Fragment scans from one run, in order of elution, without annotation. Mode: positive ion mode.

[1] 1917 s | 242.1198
95.108(3) 98.007(10) 106.038(2) 114.081(3) 124.131(3) 128.168(6) 130.138(3) 138.975(2) 140.100(8) 143.006(8) 151.021(7) 153.087(3) 156.171(4) 159.032(2) 164.079(4) 165.953(3) 169.041(22) 170.074(3) 174.849(3) 182.026(92) 183.026(18) 184.158(19) 185.141(7) 188.097(4) 196.235(10) 197.174(3) 199.240(7) 200.149(36) 206.069(27) 207.253(6) 210.189(7) 211.132(6) 212.134(3) 224.197(100) 225.063(33) 225.779(3)

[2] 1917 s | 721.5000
99.964(22) 123.041(61) 137.058(37) 181.082(61) 195.100(60) 197.077(50) 218.256(21) 237.111(30) 252.078(23) 253.137(43) 255.120(49) 293.180(23) 357.146(77) 371.162(100) 372.163(41) 381.773(21) 385.177(34) 595.329(70) 708.264(28)

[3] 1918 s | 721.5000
343.244(12) 369.234(9) 371.124(11) 387.125(11) 393.478(11) 435.384(12) 475.240(9) 477.362(13) 515.514(9) 525.438(9) 529.357(9) 531.402(18) 584.876(12) 585.804(14) 589.611(16) 591.351(29) 595.276(17) 602.949(18) 608.238(9) 632.915(9) 633.655(21) 635.629(14) 636.426(25) 637.164(16) 647.245(24) 658.662(9) 661.434(93) 662.584(15) 663.371(43) 678.569(9) 685.831(21) 687.471(9) 694.667(10) 702.726(32) 703.660(100) 704.667(15)

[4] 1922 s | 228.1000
57.019(8) 86.093(2) 88.117(16) 97.088(2) 110.062(3) 110.953(3) 112.088(6) 114.022(4) 118.121(3) 121.997(6) 123.110(7) 123.992(9) 136.118(4) 136.963(2) 140.971(6) 152.069(15) 153.122(6) 154.022(9) 164.070(9) 167.004(14) 168.098(63) 169.105(37) 170.136(67) 171.182(4) 175.098(12) 182.180(3) 183.100(2) 184.020(3) 185.222(5) 186.152(13) 187.048(32) 192.201(41) 199.787(9) 210.100(100) 211.135(68)

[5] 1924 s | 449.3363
95.085(75) 109.102(62) 123.041(67) 123.116(100) 137.095(58) 137.132(51) 206.766(45) 260.061(40) 277.143(73) 328.974(47) 335.187(49) 337.234(64) 352.198(44) 357.798(50) 361.301(51) 371.197(52) 389.162(38) 389.201(42) 389.232(52) 431.269(65) 431.312(93)

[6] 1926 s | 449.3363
123.032(5) 136.898(5) 195.140(5) 233.046(6) 277.097(8) 279.249(6) 285.043(5) 291.171(7) 303.096(7) 312.977(7) 319.142(6) 321.188(6) 333.227(4) 335.164(10) 345.185(8) 349.200(11) 361.228(18) 364.126(8) 367.117(10) 375.206(11) 385.238(5) 389.141(65) 390.081(4) 391.205(19) 392.234(5) 393.334(7) 403.204(12) 405.304(11) 407.175(5) 413.193(13) 414.063(5) 417.273(5) 431.218(100) 432.178(18) 440.474(18) 449.339(78)

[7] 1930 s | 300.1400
80.920(12) 89.057(6) 99.965(4) 113.149(16) 114.059(6) 132.110(4) 137.048(13) 142.010(5) 165.026(26) 177.097(7) 186.955(28) 193.147(4) 211.106(10) 212.197(4) 236.188(19) 240.176(79) 241.034(10) 244.121(40) 245.060(58) 254.177(35) 264.188(35) 265.024(15) 266.279(12) 270.325(9) 282.260(100) 283.208(80)

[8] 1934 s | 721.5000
95.095(26) 123.042(96) 137.057(54) 137.833(27) 159.124(26) 181.082(39) 195.098(39) 197.078(61) 211.095(45) 215.182(25) 232.240(22) 255.122(43) 269.138(40) 271.116(41) 276.809(30) 329.159(34) 343.141(29) 357.147(89) 371.161(100) 372.164(59) 385.177(57) 394.402(26) 492.914(31) 595.333(45) 605.369(34) 639.947(33) 644.105(25) 655.246(27) 699.716(26)

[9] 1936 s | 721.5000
211.092(12) 343.200(13) 371.124(11) 385.242(11) 401.257(17) 443.198(12) 459.369(10) 477.351(11) 491.341(10) 515.385(10) 517.372(13) 531.202(23) 584.957(37) 585.886(23) 589.341(14) 591.266(36) 595.269(34) 603.448(11) 604.553(10) 605.344(15) 633.413(27) 636.171(44) 637.115(19) 639.567(17) 645.430(15) 647.385(29) 661.388(95) 662.371(12) 663.282(29) 664.156(20) 675.438(13) 685.630(19) 691.172(10) 702.571(27) 703.525(100) 704.419(29)

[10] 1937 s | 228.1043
63.096(2) 71.981(4) 83.064(3) 84.030(12) 95.011(5) 108.022(10) 110.069(7) 111.982(11) 123.098(7) 124.048(2) 138.081(6) 142.115(3) 143.035(3) 150.056(8) 152.085(12) 153.984(9) 155.128(12) 162.971(3) 167.857(40) 169.108(32) 170.170(38) 171.172(7) 181.218(11) 182.090(26) 183.126(8) 186.123(12) 187.107(14) 187.867(3) 193.189(24) 194.233(9) 200.107(15) 201.253(9) 205.246(5) 210.015(100) 211.046(70)

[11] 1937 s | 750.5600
176.948(25) 265.979(22) 280.017(21) 296.159(21) 332.120(28) 366.230(31) 371.158(34) 460.850(28) 462.500(24) 558.350(26) 590.914(25) 620.984(26) 674.494(35) 750.557(100)

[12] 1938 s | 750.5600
193.115(10) 213.096(10) 379.182(10) 408.367(10) 427.273(13) 470.898(12) 483.379(10) 503.350(11) 518.301(10) 549.090(10) 574.044(12) 614.077(37) 615.198(29) 620.304(17) 632.426(12) 634.231(15) 636.164(11) 646.421(12) 656.481(11) 663.298(17) 665.254(51) 675.872(13) 687.177(10) 689.196(27) 690.323(56) 691.448(21) 692.370(67) 693.427(15) 704.710(10) 708.115(10) 715.388(35) 716.472(14) 731.668(16) 732.596(100) 733.524(44) 741.892(11)

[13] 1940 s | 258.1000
110.048(2) 116.023(2) 117.120(2) 125.978(2) 128.027(9) 137.036(4) 139.169(5) 151.181(2) 152.064(5) 157.978(8) 163.064(4) 167.016(4) 173.008(4) 178.121(3) 180.028(3) 183.180(4) 185.048(4) 195.068(4) 198.029(18) 199.106(5) 202.109(2) 211.062(3) 212.251(19) 213.131(10) 215.107(9) 216.176(8) 222.109(2) 223.197(6) 228.061(8) 229.147(5) 230.131(3) 240.138(53) 241.021(100)

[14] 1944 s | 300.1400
99.023(16) 114.028(28) 151.864(20) 167.018(28) 168.171(27) 172.156(24) 181.176(100) 210.197(19) 225.799(9) 240.303(19) 241.118(38) 253.985(19) 265.028(58) 270.139(7) 281.146(24) 282.201(92)

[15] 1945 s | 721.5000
123.042(89) 137.057(70) 181.083(80) 195.053(33) 195.099(64) 196.816(31) 197.078(73) 211.097(41) 218.866(29) 255.118(54) 269.136(65) 352.210(29) 357.145(86) 371.163(100) 372.167(67) 385.178(40) 411.916(29) 469.453(30) 525.374(33) 605.377(51) 673.538(31) 695.312(29)

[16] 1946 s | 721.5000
313.147(12) 343.098(16) 373.052(15) 387.195(20) 395.262(12) 415.295(13) 433.244(19) 443.224(14) 445.053(17) 501.367(13) 515.340(15) 547.379(20) 551.150(15) 560.592(18) 584.831(26) 586.012(23) 591.308(44) 595.334(49) 605.214(15) 633.359(18) 636.250(45) 637.215(19) 638.893(16) 647.488(16) 659.627(12) 661.265(100) 662.382(20) 663.411(50) 665.467(14) 675.439(26) 685.423(29) 686.561(24) 702.557(30) 703.462(77) 704.417(28) 705.167(13)

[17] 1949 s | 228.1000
96.084(15) 98.101(11) 100.037(15) 112.944(5) 121.025(2) 123.894(18) 125.125(11) 128.078(4) 138.097(5) 140.117(25) 142.018(5) 146.033(7) 150.034(2) 151.121(7) 151.847(2) 155.084(9) 155.973(15) 162.191(4) 165.879(13) 167.991(29) 169.180(41) 170.105(49) 171.000(11) 172.062(3) 175.110(14) 182.166(49) 186.021(29) 187.057(38) 188.049(4) 192.245(48) 193.203(33) 199.156(3) 200.007(9) 205.142(9) 210.109(100) 211.111(94)

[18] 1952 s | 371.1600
111.056(4) 123.036(7) 128.991(12) 133.058(7) 137.102(3) 147.018(9) 159.004(9) 175.214(4) 177.168(4) 181.070(7) 182.867(4) 189.140(4) 195.131(3) 197.146(7) 208.925(5) 211.194(5) 235.163(3) 239.152(6) 241.067(9) 255.045(6) 259.159(24) 268.297(12) 283.064(11) 289.066(14) 297.184(5) 311.064(19) 311.974(4) 313.239(7) 325.162(5) 327.259(5) 328.939(5) 339.263(3) 353.294(38) 354.192(7) 355.076(8) 371.154(100)

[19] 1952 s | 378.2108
99.044(60) 158.964(38) 236.068(55) 261.044(80) 262.048(100) 279.054(36) 279.732(28) 280.056(94) 290.256(38) 360.111(34) 360.261(60) 360.274(60)

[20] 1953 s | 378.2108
95.087(7) 97.007(15) 99.090(20) 109.015(8) 111.037(10) 113.006(14) 115.000(22) 121.131(9) 123.113(10) 125.048(10) 137.080(13) 141.065(10) 152.102(7) 157.081(8) 181.081(7) 193.059(8) 211.046(7) 215.077(8) 231.120(10) 241.988(19) 242.988(7) 262.096(10) 265.113(10) 290.243(18) 293.057(12) 308.106(8) 318.266(25) 319.296(27) 334.291(12) 336.074(7) 337.166(7) 342.033(16) 343.062(15) 346.237(9) 360.298(100) 361.129(39)

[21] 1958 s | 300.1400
97.011(11) 110.999(5) 127.015(46) 128.055(11) 139.107(23) 153.187(24) 169.134(28) 185.912(5) 198.082(10) 240.065(20) 245.097(94) 254.158(29) 263.990(8) 270.146(6) 282.221(24) 283.292(100) 290.756(35)

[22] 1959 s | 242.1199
74.063(6) 81.089(10) 83.022(3) 98.111(14) 106.038(2) 113.070(3) 123.154(4) 127.098(10) 128.149(7) 133.074(3) 138.962(2) 142.139(11) 155.162(3) 159.177(5) 166.162(2) 169.044(20) 170.123(8) 179.172(3) 180.971(7) 181.984(84) 183.081(16) 184.103(14) 195.999(11) 199.214(7) 200.086(23) 207.182(6) 211.808(2) 213.228(3) 214.077(13) 215.204(6) 224.150(100) 225.250(43)

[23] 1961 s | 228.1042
80.969(6) 84.031(4) 110.086(9) 112.040(3) 120.107(3) 121.035(2) 130.175(3) 136.177(5) 140.138(2) 141.105(7) 151.009(7) 153.154(2) 168.050(29) 168.922(13) 170.021(41) 175.132(5) 180.105(8) 182.034(13) 187.077(42) 191.169(3) 192.175(33) 193.092(8) 196.170(4) 200.237(8) 209.253(6) 210.100(100) 211.231(85)

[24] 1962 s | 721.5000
101.981(32) 123.042(60) 123.885(27) 137.058(42) 181.082(51) 195.099(49) 197.078(72) 209.114(30) 211.094(52) 255.119(59) 274.737(31) 324.140(29) 354.733(28) 357.146(86) 371.163(100) 372.164(57) 373.167(32) 385.182(47) 401.210(27) 595.332(45) 605.371(46) 647.301(30) 661.442(38)

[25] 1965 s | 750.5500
267.209(9) 357.243(9) 369.390(12) 371.107(13) 372.135(9) 506.321(11) 520.920(10) 576.409(11) 580.379(9) 614.195(14) 615.151(29) 618.666(8) 620.449(20) 625.684(9) 647.040(14) 648.491(11) 657.589(9) 663.387(12) 664.879(47) 665.851(21) 668.606(8) 676.507(9) 687.392(15) 690.341(50) 691.444(24) 692.440(66) 693.428(25) 704.427(8) 705.478(9) 714.652(12) 715.559(14) 716.942(10) 720.711(15) 723.712(8) 732.470(100) 733.580(28)

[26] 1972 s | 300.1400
81.049(6) 97.079(6) 98.993(3) 112.107(25) 113.033(5) 123.060(4) 152.986(5) 165.036(15) 182.893(3) 204.182(3) 209.930(26) 211.004(49) 214.261(9) 240.100(24) 241.097(31) 265.202(23) 272.267(28) 283.189(100)

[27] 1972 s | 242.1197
100.065(3) 106.062(2) 127.075(5) 135.150(3) 141.131(2) 142.109(2) 142.978(3) 148.944(2) 156.034(3) 158.080(3) 164.089(11) 164.968(5) 166.194(2) 168.144(8) 169.107(17) 181.957(100) 183.031(16) 183.988(23) 194.996(4) 196.174(18) 198.106(4) 199.044(7) 200.102(15) 205.169(5) 206.075(13) 210.239(15) 214.271(8) 223.179(7) 224.133(79) 225.157(34) 225.780(3)

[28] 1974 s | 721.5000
97.957(21) 113.964(19) 123.041(72) 137.057(27) 142.158(21) 181.083(41) 195.098(42) 197.078(54) 253.141(26) 255.120(47) 271.116(32) 281.228(21) 306.357(20) 357.148(100) 371.161(77) 375.093(22) 385.185(24) 460.212(23) 495.533(24) 520.311(26) 554.650(23) 585.135(23) 605.381(30) 670.284(24)

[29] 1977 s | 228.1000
56.933(8) 96.081(7) 107.940(4) 110.090(6) 115.042(4) 124.068(14) 126.046(4) 128.061(11) 138.011(7) 140.121(13) 142.182(5) 149.094(4) 151.999(6) 153.162(7) 155.073(13) 156.199(3) 165.990(4) 167.967(73) 169.069(38) 170.070(84) 171.021(18) 175.132(15) 182.189(33) 183.190(11) 187.092(29) 190.184(6) 192.170(77) 193.205(21) 194.160(3) 196.192(2) 209.073(7) 210.060(100) 211.148(72)

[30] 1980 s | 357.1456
101.122(2) 123.100(5) 137.099(7) 139.053(2) 152.975(2) 165.070(2) 169.047(3) 191.162(2) 197.030(11) 207.873(2) 209.081(26) 211.109(2) 220.877(2) 223.043(4) 225.106(5) 226.228(2) 243.186(3) 247.266(4) 253.197(2) 263.204(2) 265.198(12) 269.081(6) 275.244(2) 283.086(26) 285.287(2) 296.709(4) 297.348(8) 299.164(6) 309.135(3) 311.232(5) 313.197(2) 321.287(5) 325.258(4) 339.307(23) 340.343(4) 357.142(100)

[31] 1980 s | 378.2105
97.064(33) 99.044(23) 102.125(20) 107.967(39) 157.825(20) 158.962(41) 236.069(45) 242.030(35) 261.043(42) 262.046(100) 274.188(29) 280.057(78) 281.815(24) 289.292(25) 290.254(34) 313.286(21) 352.327(24) 360.110(45) 360.210(31) 360.262(46)

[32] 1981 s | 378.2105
95.029(10) 97.015(20) 99.041(25) 101.057(11) 111.041(13) 113.136(12) 114.996(31) 122.064(6) 123.052(14) 141.023(10) 142.037(15) 155.152(7) 190.121(7) 205.231(9) 209.152(10) 242.016(17) 248.180(13) 261.129(8) 262.122(6) 280.146(9) 282.167(8) 290.303(22) 293.031(12) 293.967(8) 304.182(12) 315.052(7) 316.321(9) 318.382(26) 319.232(36) 320.153(35) 321.292(13) 322.019(8) 334.226(16) 350.296(11) 360.286(100) 361.230(47)

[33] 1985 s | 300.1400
97.989(15) 108.018(23) 121.036(7) 132.912(9) 154.920(6) 169.180(6) 179.824(19) 194.188(4) 210.935(5) 215.088(11) 222.100(30) 226.117(8) 238.190(16) 241.008(10) 241.913(4) 245.005(7) 254.242(29) 255.259(5) 264.028(18) 282.179(46) 283.113(100) 283.773(4)

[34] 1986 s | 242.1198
80.949(2) 98.135(9) 100.064(7) 101.120(3) 106.011(4) 108.028(4) 111.058(3) 123.031(4) 139.102(8) 139.984(6) 146.110(4) 154.136(3) 157.878(2) 169.103(32) 179.065(2) 181.099(5) 182.021(100) 183.099(23) 184.082(17) 185.029(4) 193.993(5) 196.107(35) 198.058(3) 199.223(3) 200.069(29) 205.182(4) 206.170(21) 207.045(8) 214.042(5) 215.193(3) 223.993(81) 225.049(37)

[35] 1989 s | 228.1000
57.065(4) 63.036(3) 81.107(6) 96.104(10) 98.109(12) 111.032(6) 113.050(4) 114.088(5) 124.066(3) 133.953(4) 136.175(4) 137.148(10) 138.958(5) 139.879(4) 142.115(5) 147.888(5) 151.019(12) 152.075(8) 153.982(6) 155.019(2) 155.810(18) 166.966(3) 168.007(30) 169.112(47) 170.171(51) 175.218(21) 182.002(23) 186.973(12) 188.084(5) 192.218(95) 193.165(17) 196.041(3) 200.087(14) 205.050(6) 210.083(100) 211.181(36)

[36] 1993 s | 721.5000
211.012(10) 309.263(9) 329.181(9) 337.172(11) 371.125(12) 385.157(12) 409.259(10) 417.137(9) 421.214(11) 443.261(10) 461.184(12) 477.286(21) 531.052(13) 533.047(14) 535.374(9) 547.332(11) 578.152(12) 585.018(17) 591.257(20) 595.255(44) 601.308(10) 633.267(13) 636.341(32) 637.221(10) 639.227(15) 647.367(22) 659.406(10) 660.564(15) 661.377(100) 663.350(29) 675.637(13) 684.525(13) 685.505(16) 702.462(27) 703.504(75) 704.460(31)

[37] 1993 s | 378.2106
94.899(23) 98.974(24) 113.059(33) 173.793(19) 236.067(54) 242.032(34) 261.043(53) 262.045(100) 279.053(54) 280.056(90) 318.306(24) 326.831(24) 360.111(59) 360.165(28) 360.257(44)

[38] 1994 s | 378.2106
85.063(10) 97.040(17) 99.111(31) 101.057(13) 111.096(9) 112.990(22) 115.040(16) 123.119(14) 136.956(6) 157.106(12) 167.105(8) 193.095(7) 195.184(10) 209.918(7) 241.958(17) 260.080(7) 263.116(10) 272.295(8) 278.211(7) 287.204(8) 290.133(20) 291.077(7) 293.107(32) 316.248(11) 317.951(37) 318.993(18) 320.044(11) 320.999(9) 322.055(17) 332.238(8) 336.359(12) 337.260(10) 340.156(7) 342.285(15) 360.189(100) 361.275(43)

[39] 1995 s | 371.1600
111.063(17) 123.107(14) 129.022(41) 136.955(18) 147.128(20) 158.935(9) 177.032(13) 181.083(17) 183.123(13) 195.138(20) 197.098(21) 209.002(18) 221.219(19) 223.014(30) 225.132(9) 235.146(10) 239.143(30) 241.100(47) 253.162(17) 255.291(24) 259.260(89) 283.211(41) 287.116(9) 288.895(40) 297.241(32) 310.167(10) 311.141(47) 313.280(25) 325.290(17) 327.255(19) 329.246(23) 341.044(9) 352.284(10) 353.234(100) 354.270(13) 355.171(38)

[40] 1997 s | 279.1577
149.023(100) 279.156(5)

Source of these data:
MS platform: LTQ Velos ETD
Study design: Cerebrospinal fluid from patients with undiagnosed diseases, their relatives and a reference population of people with no known metabolic disease was analysed by lipidomics and metabolomics. Each patient is compared against the reference population to find outlying metabolites and lipids.
Run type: blank
Method: LC-MS/MS lipidomics, positive mode
Study: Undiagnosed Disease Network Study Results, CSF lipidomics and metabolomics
